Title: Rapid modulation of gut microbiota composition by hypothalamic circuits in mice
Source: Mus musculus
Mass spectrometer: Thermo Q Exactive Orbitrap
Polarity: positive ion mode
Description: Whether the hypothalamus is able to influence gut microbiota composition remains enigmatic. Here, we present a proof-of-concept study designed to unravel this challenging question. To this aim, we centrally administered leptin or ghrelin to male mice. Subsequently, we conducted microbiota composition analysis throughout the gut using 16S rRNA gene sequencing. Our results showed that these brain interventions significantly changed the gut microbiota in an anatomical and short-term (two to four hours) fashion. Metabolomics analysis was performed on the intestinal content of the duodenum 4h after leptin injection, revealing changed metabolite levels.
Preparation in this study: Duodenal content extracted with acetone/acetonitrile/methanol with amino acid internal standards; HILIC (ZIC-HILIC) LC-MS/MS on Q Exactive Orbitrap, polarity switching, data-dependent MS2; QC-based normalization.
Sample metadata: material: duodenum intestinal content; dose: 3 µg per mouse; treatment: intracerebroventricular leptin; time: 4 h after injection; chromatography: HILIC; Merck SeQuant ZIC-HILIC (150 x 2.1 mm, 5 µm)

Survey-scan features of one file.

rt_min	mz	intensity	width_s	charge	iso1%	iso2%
5.13	205.097	1.1e5	13	-	-	-
5.13	364.117	9.2e4	13	-	-	-
5.13	347.138	8.8e4	13	-	-	-
5.13	417.234	6.9e4	33	-	-	-
5.13	403.182	6.4e4	13	-	-	-
5.13	378.238	5.3e4	16	-	-	-
5.13	154.061	5.3e4	23	-	-	-
5.13	144.138	5.0e4	16	-	-	-
5.13	486.291	4.7e4	20	-	-	-
5.13	140.107	3.6e4	16	-	-	-
5.13	199.108	3.2e4	55	-	-	-
5.13	210.112	3.1e4	49	-	-	-
5.18	194.154	1.7e6	13	-	-	-
5.18	130.159	1.4e6	39	-	-	-
5.18	257.113	9.7e5	13	1	10	-
5.18	138.091	5.3e5	26	-	-	-
5.18	214.180	4.2e5	13	-	-	-
5.18	166.123	4.1e5	16	-	-	-
5.18	139.061	3.2e5	13	-	-	-
5.18	472.342	2.4e5	13	-	-	-
5.18	668.332	2.1e5	13	1	30	-
5.18	474.358	2.1e5	13	-	-	-
5.18	258.144	2.0e5	23	-	-	-
5.18	514.284	1.6e5	39	-	-	-
5.18	470.420	1.5e5	13	-	-	-
5.18	480.404	1.5e5	13	-	-	-
5.18	176.118	1.1e5	29	-	-	-
5.18	236.164	6.3e4	20	-	-	-
5.18	81.026	4.2e4	23	-	-	-
5.18	122.060	3.4e4	72	-	-	-
5.18	250.038	3.2e4	16	-	-	-
5.24	90.055	1.4e6	46	-	-	-
5.24	450.358	1.2e6	13	1	32	-
5.24	342.263	8.4e5	13	-	-	-
5.24	102.091	8.1e5	85	-	-	-
5.24	146.154	8.1e5	13	-	-	-
5.24	446.326	7.9e5	13	1	35	-
5.24	442.389	7.0e5	13	1	26	-
5.24	685.358	6.2e5	16	1	40	-
5.24	104.071	5.6e5	19	-	-	-
